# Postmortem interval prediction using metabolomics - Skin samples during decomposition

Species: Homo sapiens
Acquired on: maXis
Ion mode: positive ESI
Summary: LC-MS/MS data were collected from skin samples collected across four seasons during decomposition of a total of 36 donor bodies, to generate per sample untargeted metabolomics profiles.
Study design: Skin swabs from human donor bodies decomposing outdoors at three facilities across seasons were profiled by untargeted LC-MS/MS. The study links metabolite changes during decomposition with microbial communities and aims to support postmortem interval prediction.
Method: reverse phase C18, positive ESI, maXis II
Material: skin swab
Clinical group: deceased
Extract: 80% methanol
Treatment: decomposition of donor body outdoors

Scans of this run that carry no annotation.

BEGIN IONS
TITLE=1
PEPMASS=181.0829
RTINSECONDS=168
121.082 12
121.100 16
122.084 10
131.974 12
138.123 10
140.956 7
141.014 9
142.967 9
164.125 14
165.089 10
165.141 11
181.080 100
END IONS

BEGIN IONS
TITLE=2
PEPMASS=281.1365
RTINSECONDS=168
121.098 14
123.044 15
127.117 14
150.092 19
155.107 15
235.212 14
247.113 16
252.065 15
263.246 14
265.157 34
265.189 26
279.198 14
279.255 16
281.139 100
END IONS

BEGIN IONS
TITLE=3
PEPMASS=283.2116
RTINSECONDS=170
112.089 33
123.037 12
123.074 4
125.014 4
172.141 5
181.151 6
197.102 4
225.115 7
248.182 4
265.079 4
265.142 16
265.195 5
267.168 6
283.211 100
END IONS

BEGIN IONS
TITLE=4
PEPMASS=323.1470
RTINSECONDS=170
166.124 69
172.131 100
173.132 61
178.098 83
179.064 70
196.109 82
211.146 55
215.022 76
259.192 75
265.257 99
287.043 62
305.126 78
307.172 67
321.126 61
END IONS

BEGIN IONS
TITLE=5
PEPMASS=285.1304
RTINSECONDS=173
120.071 6
152.990 5
213.064 6
221.151 5
237.143 8
240.076 7
255.056 5
266.125 5
266.264 6
268.164 5
283.114 13
283.157 8
283.204 9
285.129 100
END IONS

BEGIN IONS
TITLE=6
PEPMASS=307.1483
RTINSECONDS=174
168.093 8
170.099 8
195.152 8
209.125 8
221.123 7
250.145 12
251.737 7
262.109 10
271.131 8
272.164 9
289.182 11
297.173 9
305.124 10
307.151 100
END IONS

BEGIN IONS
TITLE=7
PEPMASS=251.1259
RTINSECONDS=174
96.056 11
126.052 12
160.056 9
164.156 9
177.054 10
177.132 9
193.089 10
207.070 10
212.141 13
217.089 8
222.083 9
234.143 14
235.109 9
251.125 100
END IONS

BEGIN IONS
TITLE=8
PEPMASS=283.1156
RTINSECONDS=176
100.112 5
107.085 4
121.067 5
195.103 8
209.119 4
213.051 4
219.147 7
239.128 4
245.105 4
255.120 7
265.108 6
265.145 6
281.132 8
283.115 100
END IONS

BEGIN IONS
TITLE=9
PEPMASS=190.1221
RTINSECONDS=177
88.993 4
95.084 12
96.092 5
104.058 6
113.084 12
113.100 15
120.054 9
120.083 100
128.146 5
137.091 9
156.071 4
168.050 6
183.106 4
190.120 86
END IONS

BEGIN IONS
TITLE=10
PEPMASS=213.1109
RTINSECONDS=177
91.053 10
95.054 19
97.064 13
154.124 15
161.088 9
168.138 7
169.088 8
175.081 14
194.115 16
195.096 11
196.138 17
197.104 15
197.132 8
213.109 100
END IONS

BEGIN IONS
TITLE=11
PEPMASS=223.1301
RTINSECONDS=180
97.069 15
125.065 12
145.097 9
160.879 8
161.134 7
163.075 15
163.112 11
165.091 8
178.123 9
181.117 9
204.098 10
205.176 9
207.137 11
223.128 100
END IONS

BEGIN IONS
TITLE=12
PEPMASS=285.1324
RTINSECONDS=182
113.101 13
169.055 11
182.155 11
183.101 15
207.108 11
239.175 12
249.149 11
265.251 14
267.157 16
269.113 31
269.136 25
283.145 28
283.198 12
285.135 100
END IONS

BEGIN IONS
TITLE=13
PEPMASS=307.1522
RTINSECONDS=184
95.076 7
118.052 5
159.080 5
167.087 5
189.113 7
191.126 6
225.042 7
249.151 6
272.190 8
289.175 10
290.216 16
305.138 9
305.160 9
307.155 100
END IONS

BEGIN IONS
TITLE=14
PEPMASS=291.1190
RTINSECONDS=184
95.087 10
107.055 8
125.065 10
160.129 7
169.086 7
184.122 9
190.056 7
213.143 7
230.071 7
255.159 7
263.082 11
272.170 13
274.175 7
291.121 100
END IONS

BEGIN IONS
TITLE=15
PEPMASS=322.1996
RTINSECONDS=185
97.060 7
132.101 12
160.086 8
189.109 10
204.169 7
206.118 10
260.992 7
262.182 10
263.086 14
304.194 31
305.189 22
306.204 12
320.191 15
322.196 100
END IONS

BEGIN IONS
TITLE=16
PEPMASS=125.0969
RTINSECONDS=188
97.093 18
125.094 100
END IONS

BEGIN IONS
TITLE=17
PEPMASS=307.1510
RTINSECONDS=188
105.063 3
121.067 4
129.059 3
148.076 4
165.130 4
193.090 4
194.075 9
203.047 3
219.114 4
289.136 4
290.134 3
290.204 3
291.210 4
307.151 100
END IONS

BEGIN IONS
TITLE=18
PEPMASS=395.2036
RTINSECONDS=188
97.065 15
98.066 15
123.083 15
136.078 16
205.074 15
205.089 20
209.071 26
211.097 36
212.168 26
357.165 18
376.223 16
380.201 17
393.187 41
395.209 100
END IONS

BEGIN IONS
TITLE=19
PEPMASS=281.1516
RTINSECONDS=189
107.050 84
108.056 10
133.063 34
147.082 9
149.101 10
161.098 22
175.113 9
187.111 59
188.115 18
263.130 9
263.156 10
268.091 12
279.191 12
281.149 100
END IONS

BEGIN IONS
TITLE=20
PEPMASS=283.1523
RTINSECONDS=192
95.081 7
105.037 7
124.021 8
149.098 8
149.133 6
160.117 7
213.185 11
219.070 7
247.127 7
247.236 9
261.044 11
261.058 9
265.254 7
283.150 100
END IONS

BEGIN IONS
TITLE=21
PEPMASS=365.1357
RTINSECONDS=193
89.106 4
169.091 4
172.125 6
173.074 5
173.142 5
309.214 5
322.189 4
345.255 6
346.225 6
348.187 4
349.201 8
363.177 9
363.218 4
365.136 100
END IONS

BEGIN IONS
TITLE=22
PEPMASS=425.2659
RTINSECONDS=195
149.063 21
150.068 7
195.116 5
211.095 10
212.100 10
213.097 7
215.167 7
229.048 5
273.071 7
389.243 11
407.235 9
409.219 5
423.223 6
425.260 100
END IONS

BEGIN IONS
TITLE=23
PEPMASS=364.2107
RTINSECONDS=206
105.056 9
105.068 27
132.084 21
172.135 10
174.049 10
178.083 58
195.159 11
205.063 11
273.158 9
286.175 12
344.240 14
345.247 11
362.252 29
364.207 100
END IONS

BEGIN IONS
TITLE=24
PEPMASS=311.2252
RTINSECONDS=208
123.083 23
139.077 24
163.107 23
165.094 20
193.163 21
225.104 19
227.126 19
275.208 71
291.158 25
293.209 100
294.220 36
309.166 79
309.211 51
311.228 90
END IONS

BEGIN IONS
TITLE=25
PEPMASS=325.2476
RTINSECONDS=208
137.101 21
153.141 41
189.109 18
207.102 14
207.137 15
223.138 18
306.193 33
306.210 41
307.190 19
307.241 37
308.165 17
323.145 88
323.234 45
325.251 100
END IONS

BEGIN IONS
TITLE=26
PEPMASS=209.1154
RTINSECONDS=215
97.103 15
97.992 14
105.030 30
105.054 9
105.073 8
149.060 100
149.155 9
149.178 6
153.083 13
165.117 9
173.124 11
182.138 13
191.053 15
191.147 14
END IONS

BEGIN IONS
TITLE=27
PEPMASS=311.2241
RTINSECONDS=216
149.135 14
159.106 10
173.106 10
173.130 11
210.120 10
211.130 13
273.132 11
275.206 40
291.208 21
292.226 17
293.155 18
293.218 100
294.209 24
309.199 11
END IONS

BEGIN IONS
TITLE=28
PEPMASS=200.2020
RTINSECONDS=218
95.088 36
100.106 100
101.115 46
121.091 19
126.127 49
155.101 31
164.153 33
166.124 41
176.990 32
182.184 28
183.138 31
184.140 36
END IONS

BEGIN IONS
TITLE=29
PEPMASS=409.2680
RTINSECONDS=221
124.104 11
211.139 11
219.147 19
237.118 12
237.159 48
238.155 14
243.101 12
249.109 11
251.118 9
307.201 9
392.199 9
393.231 9
407.205 45
409.267 100
END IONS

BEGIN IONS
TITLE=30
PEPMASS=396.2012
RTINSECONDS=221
83.088 8
99.084 10
144.069 9
165.050 8
169.125 8
172.119 9
193.046 10
225.082 12
232.095 11
274.219 8
379.269 17
394.220 13
394.265 14
396.204 100
END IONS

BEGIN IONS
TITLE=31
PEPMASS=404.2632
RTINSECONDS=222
118.045 24
118.089 21
143.113 10
150.092 10
172.135 13
194.114 12
199.119 10
205.105 11
211.135 12
233.084 34
278.214 14
311.228 9
402.265 20
404.263 100
END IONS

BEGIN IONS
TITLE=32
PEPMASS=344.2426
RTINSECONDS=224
163.073 100
163.114 11
189.110 11
195.143 13
196.133 16
214.146 30
216.165 11
280.214 10
291.186 11
311.218 10
325.210 12
342.211 26
342.244 20
344.240 51
END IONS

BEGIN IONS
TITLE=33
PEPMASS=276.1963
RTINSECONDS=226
91.054 24
93.059 25
105.073 38
108.080 21
120.093 19
121.097 20
175.137 27
191.134 21
200.205 19
234.171 57
258.200 19
259.147 24
274.234 35
276.198 100
END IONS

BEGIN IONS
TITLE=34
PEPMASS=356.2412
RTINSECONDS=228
95.085 81
121.064 66
184.140 91
186.126 64
198.117 100
225.159 81
264.812 64
296.224 76
308.230 61
336.245 74
338.245 72
340.215 80
354.226 65
354.266 67
END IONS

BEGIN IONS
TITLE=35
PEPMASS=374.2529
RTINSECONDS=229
149.061 14
165.092 11
169.109 11
186.130 15
186.154 31
198.151 18
214.122 24
214.157 13
339.209 17
356.259 15
357.212 14
372.254 24
372.274 18
374.250 100
END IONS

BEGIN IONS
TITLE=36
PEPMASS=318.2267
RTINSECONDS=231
91.056 13
113.097 26
143.029 10
173.105 9
179.123 9
182.149 13
184.129 23
187.116 10
208.129 10
258.207 12
283.138 11
299.142 12
316.287 15
318.226 100
END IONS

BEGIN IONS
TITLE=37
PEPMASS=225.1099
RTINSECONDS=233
99.074 3
111.086 3
121.104 4
123.081 5
124.116 3
155.107 3
161.092 3
181.021 3
189.123 3
191.107 3
191.130 4
207.139 8
223.039 5
225.108 100
END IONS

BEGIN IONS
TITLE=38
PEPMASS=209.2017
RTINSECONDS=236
95.049 4
97.065 4
98.056 3
105.036 7
107.053 3
121.104 3
149.063 17
149.085 3
155.056 3
155.076 3
163.116 4
166.135 3
181.059 4
209.201 100
END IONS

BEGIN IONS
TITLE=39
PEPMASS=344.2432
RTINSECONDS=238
105.028 9
109.104 12
156.140 22
158.152 100
159.160 12
163.076 42
204.121 12
209.116 10
211.133 30
228.157 12
242.172 11
293.206 9
311.224 15
342.264 33
END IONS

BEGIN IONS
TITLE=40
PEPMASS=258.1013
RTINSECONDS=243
95.084 30
105.033 33
160.995 22
163.076 100
163.139 23
164.078 76
191.054 20
215.015 35
239.129 32
239.162 23
240.137 29
240.159 21
241.176 74
258.104 68
END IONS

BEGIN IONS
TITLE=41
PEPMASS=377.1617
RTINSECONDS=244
100.041 37
105.032 34
118.048 42
127.111 32
158.124 34
172.133 32
173.119 69
179.150 32
313.105 45
318.245 31
360.247 32
375.201 60
375.230 62
375.293 100
END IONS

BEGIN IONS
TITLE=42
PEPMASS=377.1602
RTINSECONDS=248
94.062 18
101.098 34
105.037 27
118.047 24
141.096 21
173.117 33
189.114 17
209.066 18
213.124 19
250.104 22
258.100 100
295.088 34
296.077 17
375.186 16
END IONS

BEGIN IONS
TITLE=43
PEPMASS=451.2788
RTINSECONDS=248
122.099 2
123.053 5
141.059 5
239.131 3
261.102 6
432.259 2
433.271 9
433.310 2
434.270 3
436.266 2
449.210 5
449.244 5
449.297 3
451.275 100
END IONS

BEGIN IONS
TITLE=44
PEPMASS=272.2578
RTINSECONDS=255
91.054 74
97.065 90
105.067 100
108.030 92
119.083 80
151.085 73
156.093 70
157.072 74
158.094 73
173.118 78
174.111 76
225.145 71
231.056 74
255.147 87
END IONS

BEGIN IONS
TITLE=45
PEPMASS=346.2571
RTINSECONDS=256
113.099 48
123.072 37
137.098 39
164.063 37
168.099 60
172.136 48
186.119 48
275.208 43
293.204 47
309.210 38
311.229 56
327.218 39
344.282 39
346.254 100
END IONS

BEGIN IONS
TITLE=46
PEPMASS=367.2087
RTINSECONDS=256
99.030 5
109.026 6
195.105 7
234.126 23
235.212 5
236.125 5
251.122 6
306.158 6
350.268 6
365.135 40
365.198 15
365.243 12
365.278 6
367.204 100
END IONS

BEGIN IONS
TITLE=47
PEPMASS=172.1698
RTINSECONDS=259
102.073 1
107.084 2
109.103 7
116.106 3
126.099 2
133.036 2
135.081 3
137.090 2
151.050 2
153.082 2
155.088 2
155.103 2
156.114 2
172.167 100
END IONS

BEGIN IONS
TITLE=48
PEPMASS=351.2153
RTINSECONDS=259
75.970 3
133.067 3
169.082 3
218.145 3
229.081 3
234.185 3
237.104 3
251.176 4
261.145 4
317.181 3
325.197 3
333.204 3
349.196 42
351.211 100
END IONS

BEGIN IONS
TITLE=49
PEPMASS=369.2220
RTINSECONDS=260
100.111 4
167.073 3
195.099 12
196.098 4
209.116 17
222.111 5
241.104 3
251.127 11
252.127 4
275.195 4
281.132 12
367.138 7
367.210 26
369.222 100
END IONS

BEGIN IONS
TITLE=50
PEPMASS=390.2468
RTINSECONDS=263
114.104 19
118.043 47
191.120 32
195.101 19
211.116 23
215.177 23
235.127 24
249.139 18
254.061 19
273.186 29
290.170 25
375.303 37
388.266 26
390.244 100
END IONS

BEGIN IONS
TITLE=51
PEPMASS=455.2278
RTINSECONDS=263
161.077 22
172.132 40
266.188 22
267.233 22
276.211 24
303.202 24
324.207 24
422.326 27
438.283 28
438.318 47
439.320 30
452.295 22
453.264 68
453.335 100
END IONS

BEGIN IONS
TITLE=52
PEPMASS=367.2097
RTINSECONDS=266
207.100 10
221.115 8
251.133 8
277.215 7
281.138 32
293.135 13
306.203 7
334.229 6
349.201 7
350.238 7
365.135 76
365.202 29
365.236 15
367.208 100
END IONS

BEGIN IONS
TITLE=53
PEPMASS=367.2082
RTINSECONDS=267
167.069 7
195.103 6
207.096 10
229.070 4
237.112 6
247.073 5
279.121 14
289.154 5
290.126 5
290.155 8
293.139 22
365.138 52
365.189 36
367.209 100
END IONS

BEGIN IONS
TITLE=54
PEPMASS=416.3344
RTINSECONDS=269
130.121 18
158.111 9
188.128 13
189.129 8
212.190 13
228.194 9
230.213 24
233.072 7
288.220 9
302.234 23
398.330 10
414.235 9
414.315 25
416.330 100
END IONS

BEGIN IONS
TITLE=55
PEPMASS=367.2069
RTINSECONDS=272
102.056 6
151.075 6
160.990 6
195.101 12
221.098 9
221.120 8
279.120 10
295.140 6
349.193 8
365.139 100
365.196 26
365.238 14
365.282 20
367.209 100
END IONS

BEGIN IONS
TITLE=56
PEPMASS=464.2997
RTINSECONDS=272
168.064 30
169.075 23
170.080 100
171.083 14
172.133 24
195.138 10
276.201 12
277.215 10
292.228 10
295.227 10
432.262 33
462.278 18
462.324 27
464.300 74
END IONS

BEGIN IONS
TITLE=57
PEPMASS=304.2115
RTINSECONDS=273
100.042 21
101.045 10
109.100 7
112.035 11
118.029 12
118.052 60
130.057 13
144.109 7
182.103 7
207.104 6
214.147 6
285.208 8
288.199 11
304.212 100
END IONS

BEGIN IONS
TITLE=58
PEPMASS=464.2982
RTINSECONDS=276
168.067 20
169.075 19
170.080 80
171.089 9
236.123 9
260.163 14
277.214 9
292.197 12
319.154 17
432.278 100
433.278 21
462.210 12
462.324 43
464.293 40
END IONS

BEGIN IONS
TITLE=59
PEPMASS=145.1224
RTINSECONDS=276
89.063 13
90.052 6
91.046 4
97.070 6
99.043 4
101.054 5
103.075 9
109.102 4
117.092 7
121.985 5
131.058 6
145.125 100
END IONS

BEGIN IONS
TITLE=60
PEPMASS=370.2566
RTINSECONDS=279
95.084 32
154.119 12
156.173 12
158.106 13
250.098 12
250.118 12
277.217 13
351.235 13
352.215 22
354.233 17
368.215 48
368.244 44
368.313 93
370.257 100
END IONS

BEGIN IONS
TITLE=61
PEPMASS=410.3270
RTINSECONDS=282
95.084 54
99.044 36
100.111 60
119.087 42
165.142 33
224.198 52
226.137 34
277.213 39
284.226 37
293.222 65
390.317 96
391.299 54
392.323 40
408.324 100
END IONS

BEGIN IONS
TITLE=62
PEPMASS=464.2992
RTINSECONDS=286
168.065 41
169.069 24
170.079 100
171.087 17
172.137 58
277.193 13
277.223 15
293.200 11
364.214 19
432.272 87
433.278 29
446.278 12
462.244 19
464.305 50
END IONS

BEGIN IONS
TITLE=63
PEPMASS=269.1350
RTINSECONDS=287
95.086 11
96.091 10
105.076 10
111.081 10
183.061 9
183.174 13
189.101 16
207.130 10
233.176 10
240.165 10
251.189 12
252.170 16
252.192 15
269.132 100
END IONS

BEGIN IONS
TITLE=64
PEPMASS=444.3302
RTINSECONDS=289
143.106 13
196.130 14
226.220 16
240.198 16
254.210 100
310.193 13
424.298 12
426.279 15
427.241 15
428.300 18
442.265 18
442.319 24
442.343 24
444.330 89
END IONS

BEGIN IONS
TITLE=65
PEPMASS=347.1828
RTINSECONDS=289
125.088 46
133.096 34
149.060 51
163.113 33
179.151 40
189.115 40
211.132 42
213.150 38
231.067 32
277.210 79
295.220 42
301.139 45
302.139 43
345.169 100
END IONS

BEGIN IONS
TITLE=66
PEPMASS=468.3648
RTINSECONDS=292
170.070 10
172.131 25
239.139 20
294.214 8
295.218 15
296.211 10
296.265 10
297.216 17
312.216 19
450.366 10
465.340 10
466.265 8
466.319 20
468.371 100
END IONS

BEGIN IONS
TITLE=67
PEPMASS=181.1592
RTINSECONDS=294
97.102 16
99.079 13
107.086 14
112.039 16
135.118 17
146.103 16
154.084 10
163.148 36
164.142 14
181.156 100
END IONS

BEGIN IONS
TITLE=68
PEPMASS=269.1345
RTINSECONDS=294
84.037 5
97.103 7
107.090 5
130.047 12
140.089 10
141.091 9
159.106 9
167.112 7
170.119 11
205.199 9
224.197 6
235.170 11
251.178 12
269.135 100
END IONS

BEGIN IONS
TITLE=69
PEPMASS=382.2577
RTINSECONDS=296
95.086 37
123.117 41
130.043 30
148.063 37
172.133 31
211.136 28
211.166 25
291.178 29
335.224 27
364.255 44
365.237 47
380.168 26
380.214 100
380.319 30
END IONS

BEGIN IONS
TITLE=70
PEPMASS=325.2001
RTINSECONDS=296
109.107 30
150.082 28
189.122 34
207.075 32
209.116 27
239.130 64
273.181 30
289.171 46
291.182 25
307.234 33
309.220 56
323.183 100
323.233 32
325.202 25
END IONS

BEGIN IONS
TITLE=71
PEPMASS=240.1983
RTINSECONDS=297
97.067 3
99.027 3
105.033 10
113.053 3
123.076 5
140.107 20
141.091 6
163.078 33
164.076 10
177.163 4
199.062 3
221.144 3
223.143 4
240.194 100
END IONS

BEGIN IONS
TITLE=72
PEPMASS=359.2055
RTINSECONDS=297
99.076 25
109.100 18
125.096 28
163.073 29
189.109 40
197.116 20
225.110 18
265.255 22
341.177 25
341.201 42
342.206 24
357.259 20
357.328 20
359.203 100
END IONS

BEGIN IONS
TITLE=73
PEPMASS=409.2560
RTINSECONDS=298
95.050 18
102.056 15
148.058 21
195.128 13
239.210 12
261.225 17
293.206 19
367.182 13
380.290 12
391.296 16
394.304 14
407.274 24
407.324 26
409.261 100
END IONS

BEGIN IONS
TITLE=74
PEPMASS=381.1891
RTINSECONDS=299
148.059 54
173.068 76
180.137 62
196.168 68
211.088 70
217.193 75
221.110 59
270.245 56
337.196 62
364.254 63
365.237 57
379.219 76
379.255 84
379.295 100
END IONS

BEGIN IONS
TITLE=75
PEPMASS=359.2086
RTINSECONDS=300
88.043 17
105.033 23
125.062 18
126.098 15
163.074 100
165.156 16
189.109 50
199.123 16
275.199 22
279.198 21
341.189 96
357.187 16
357.285 17
359.205 62
END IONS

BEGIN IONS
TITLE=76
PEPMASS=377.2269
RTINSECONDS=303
113.095 12
155.118 11
167.108 13
237.128 14
238.211 15
261.218 13
263.194 13
263.219 12
331.227 11
341.208 12
375.193 29
375.223 21
375.263 13
377.225 100
END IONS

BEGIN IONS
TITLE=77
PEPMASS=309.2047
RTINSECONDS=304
95.047 26
107.084 36
111.080 29
137.087 32
140.099 27
151.080 32
179.106 29
189.113 47
273.184 42
275.197 26
291.186 92
292.215 39
293.206 100
307.200 26
END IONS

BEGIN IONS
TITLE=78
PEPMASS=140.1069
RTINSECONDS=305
84.044 8
84.079 12
96.086 6
97.068 7
99.055 8
105.067 7
122.063 9
122.097 5
140.110 100
END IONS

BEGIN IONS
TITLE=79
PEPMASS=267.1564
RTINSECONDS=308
83.049 3
84.090 3
111.077 3
124.067 3
126.013 3
150.110 3
164.105 3
167.070 3
180.079 3
181.093 3
218.080 3
224.146 3
249.174 3
267.155 100
END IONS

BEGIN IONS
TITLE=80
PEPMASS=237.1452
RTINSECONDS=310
99.082 4
105.035 9
108.063 2
117.090 1
133.056 3
153.076 2
163.078 24
167.123 2
168.101 2
177.131 2
221.111 2
221.139 2
229.112 2
237.143 100
END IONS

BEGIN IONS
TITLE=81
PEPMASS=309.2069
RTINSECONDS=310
99.084 30
163.111 23
175.107 24
193.126 23
207.097 26
207.139 26
263.200 33
273.173 28
275.200 32
291.187 100
292.195 46
292.230 23
293.212 69
307.183 28
END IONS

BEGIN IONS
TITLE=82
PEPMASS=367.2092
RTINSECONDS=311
177.092 22
179.149 8
195.098 96
209.118 8
211.094 59
223.098 27
237.112 8
249.108 21
281.111 8
365.133 69
365.198 44
365.272 9
365.319 22
367.209 100
END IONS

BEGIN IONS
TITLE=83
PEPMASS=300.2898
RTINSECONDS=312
88.040 40
95.071 42
95.089 82
135.114 44
144.112 60
175.095 77
190.146 38
191.076 100
243.094 39
245.229 40
252.228 44
281.257 68
282.182 43
289.123 50
END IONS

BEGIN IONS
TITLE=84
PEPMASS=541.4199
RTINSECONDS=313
95.087 9
130.124 16
148.059 12
195.099 12
228.158 10
233.077 10
240.129 9
260.131 9
277.221 15
279.227 11
539.299 16
539.393 17
539.892 10
541.421 100
END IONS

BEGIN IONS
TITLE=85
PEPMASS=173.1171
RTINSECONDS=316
81.075 17
99.008 23
103.036 19
119.085 25
131.092 14
155.082 13
155.115 24
156.111 23
173.114 100
END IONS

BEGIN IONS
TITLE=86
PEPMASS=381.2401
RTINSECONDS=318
97.102 7
98.985 100
181.139 4
192.134 4
247.214 4
247.242 12
265.254 99
266.255 16
283.265 8
345.133 3
363.233 5
379.258 5
379.313 7
381.240 4
END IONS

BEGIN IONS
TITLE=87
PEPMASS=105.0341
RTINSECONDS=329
104.506 7
105.004 12
105.033 100
105.074 7
END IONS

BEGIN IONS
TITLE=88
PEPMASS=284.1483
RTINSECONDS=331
95.080 13
102.057 100
109.099 13
130.049 21
168.102 24
173.121 23
247.167 13
250.182 13
256.154 65
264.198 30
267.196 15
282.206 71
282.280 18
284.147 42
END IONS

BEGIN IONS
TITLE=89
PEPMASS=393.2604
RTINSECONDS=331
149.059 7
165.135 6
181.081 6
183.101 6
193.122 7
205.118 6
229.069 6
247.184 7
295.216 8
308.038 6
333.201 10
391.252 8
391.339 13
393.261 100
END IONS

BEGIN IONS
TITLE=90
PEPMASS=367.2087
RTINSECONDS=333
133.100 8
195.095 9
195.111 9
206.176 9
207.100 100
208.101 17
221.113 21
250.176 8
273.188 12
291.192 10
349.226 8
365.138 57
365.234 36
367.213 40
END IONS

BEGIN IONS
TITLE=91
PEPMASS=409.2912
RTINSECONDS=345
95.086 13
130.122 51
148.056 16
163.103 8
177.132 8
178.122 8
195.136 8
277.214 20
292.193 7
295.215 19
364.264 11
407.275 7
407.367 8
409.287 100
END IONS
